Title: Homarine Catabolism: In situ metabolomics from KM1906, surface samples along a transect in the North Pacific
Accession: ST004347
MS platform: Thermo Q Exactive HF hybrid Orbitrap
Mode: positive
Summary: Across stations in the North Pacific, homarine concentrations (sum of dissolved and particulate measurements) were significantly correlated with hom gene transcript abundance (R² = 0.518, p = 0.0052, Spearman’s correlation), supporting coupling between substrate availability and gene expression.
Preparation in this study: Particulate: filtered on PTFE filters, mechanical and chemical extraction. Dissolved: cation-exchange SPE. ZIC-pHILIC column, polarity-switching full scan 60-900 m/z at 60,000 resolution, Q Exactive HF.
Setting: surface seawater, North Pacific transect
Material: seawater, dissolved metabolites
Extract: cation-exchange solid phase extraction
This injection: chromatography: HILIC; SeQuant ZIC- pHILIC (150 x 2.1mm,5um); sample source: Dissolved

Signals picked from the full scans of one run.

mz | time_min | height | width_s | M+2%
219.936 | 12.05 | 1.5e4 | 21 | -
316.954 | 12.07 | 2.4e4 | 60 | -
360.852 | 12.07 | 2.1e4 | 55 | -
460.855 | 12.07 | 1.8e4 | 37 | -
139.050 | 12.07 | 1.7e4 | 24 | -
547.916 | 12.07 | 1.7e4 | 31 | -
102.067 | 12.07 | 1.5e4 | 68 | -
176.103 | 12.08 | 6.1e4 | 16 | -
353.906 | 12.08 | 3.7e4 | 61 | -
375.887 | 12.08 | 2.4e4 | 37 | -
476.891 | 12.08 | 2.1e4 | 25 | -
304.900 | 12.08 | 1.9e4 | 57 | -
457.880 | 12.08 | 1.6e4 | 29 | -
498.796 | 12.08 | 1.6e4 | 18 | -
557.842 | 12.08 | 1.5e4 | 37 | -
203.956 | 12.10 | 3.9e4 | 35 | -
280.900 | 12.10 | 3.6e4 | 52 | -
178.009 | 12.10 | 2.8e4 | 14 | -
417.847 | 12.10 | 2.0e4 | 37 | -
252.046 | 12.10 | 1.6e4 | 41 | -
179.064 | 12.10 | 1.5e4 | 8 | -
159.076 | 12.11 | 4.5e4 | 10 | -
204.930 | 12.11 | 1.6e4 | 25 | -
374.853 | 12.11 | 1.6e4 | 30 | -
301.884 | 12.11 | 1.6e4 | 9 | -
239.970 | 12.11 | 1.6e4 | 24 | -
212.212 | 12.11 | 1.5e4 | 24 | -
134.045 | 12.14 | 5.2e4 | 16 | -
147.080 | 12.14 | 1.5e4 | 23 | -
229.119 | 12.16 | 2.5e4 | 11 | -
552.871 | 12.17 | 4.1e4 | 57 | -
136.950 | 12.17 | 2.2e4 | 58 | -
396.395 | 12.17 | 2.0e4 | 44 | -
195.122 | 12.17 | 2.0e4 | 166 | -
97.017 | 12.17 | 1.5e4 | 20 | -
382.877 | 12.19 | 5.3e4 | 57 | -
475.893 | 12.19 | 2.8e4 | 23 | -
479.864 | 12.19 | 2.8e4 | 41 | -
358.877 | 12.19 | 2.7e4 | 61 | -
378.905 | 12.19 | 1.7e4 | 48 | -
198.149 | 12.19 | 1.7e4 | 107 | -
284.295 | 12.19 | 1.7e4 | 29 | -
105.070 | 12.19 | 1.6e4 | 27 | -
314.886 | 12.19 | 1.6e4 | 16 | -
121.101 | 12.19 | 1.5e4 | 11 | -
202.922 | 12.21 | 6.1e4 | 30 | -
401.887 | 12.21 | 4.8e4 | 51 | -
315.920 | 12.21 | 3.3e4 | 34 | -
274.894 | 12.21 | 2.6e4 | 49 | -
299.943 | 12.21 | 2.2e4 | 24 | -
268.893 | 12.21 | 2.1e4 | 26 | -
124.041 | 12.21 | 1.9e4 | 15 | -
162.929 | 12.22 | 5.6e4 | 46 | -
168.946 | 12.26 | 7.2e4 | 50 | -
234.918 | 12.26 | 6.7e4 | 30 | -
378.862 | 12.26 | 5.3e4 | 87 | -
322.910 | 12.26 | 5.2e4 | 49 | -
321.914 | 12.26 | 1.9e4 | 22 | -
158.118 | 12.26 | 1.6e4 | 30 | -
241.003 | 12.26 | 1.6e4 | 48 | -
185.117 | 12.27 | 1.7e4 | 35 | -
470.938 | 12.27 | 1.5e4 | 11 | -
288.290 | 12.27 | 1.4e4 | 9 | -
402.885 | 12.29 | 3.5e4 | 10 | -
166.065 | 12.29 | 1.6e4 | 50 | -
186.944 | 12.29 | 1.5e4 | 11 | -
482.837 | 12.30 | 1.5e4 | 20 | -
300.928 | 12.30 | 1.5e4 | 8 | -
141.074 | 12.32 | 1.7e4 | 14 | -
115.050 | 12.35 | 1.5e4 | 26 | -
206.102 | 12.37 | 2.0e4 | 23 | -
360.180 | 12.37 | 1.6e4 | 22 | -
128.082 | 12.37 | 1.5e4 | 13 | -
433.103 | 12.38 | 3.2e4 | 23 | -
545.111 | 12.38 | 2.5e4 | 22 | -
243.059 | 12.40 | 4.7e4 | 14 | -
265.041 | 12.40 | 2.8e4 | 16 | -
168.026 | 12.40 | 2.0e4 | 15 | -
459.095 | 12.40 | 1.5e4 | 5 | -
755.044 | 12.41 | 2.7e4 | 18 | -
481.120 | 12.41 | 2.3e4 | 17 | -
227.276 | 12.41 | 2.0e4 | 38 | -
86.097 | 12.41 | 1.9e4 | 69 | -
418.160 | 12.41 | 1.7e4 | 20 | -
211.042 | 12.43 | 5.3e4 | 16 | -
66.035 | 12.43 | 1.7e4 | 45 | -
121.101 | 12.44 | 1.8e4 | 32 | -
153.077 | 12.44 | 1.8e4 | 84 | -
153.127 | 12.44 | 1.5e4 | 44 | -
398.124 | 12.46 | 3.2e4 | 13 | -
462.124 | 12.46 | 3.0e4 | 14 | -
89.042 | 12.46 | 2.5e4 | 14 | -
264.007 | 12.46 | 2.2e4 | 15 | -
358.201 | 12.46 | 1.8e4 | 6 | -
179.064 | 12.46 | 1.6e4 | 19 | -
543.162 | 12.47 | 6.5e4 | 12 | -
730.299 | 12.47 | 5.3e4 | 9 | -
515.163 | 12.47 | 4.6e4 | 12 | -
311.057 | 12.47 | 4.5e4 | 11 | -
627.145 | 12.47 | 2.6e4 | 11 | -
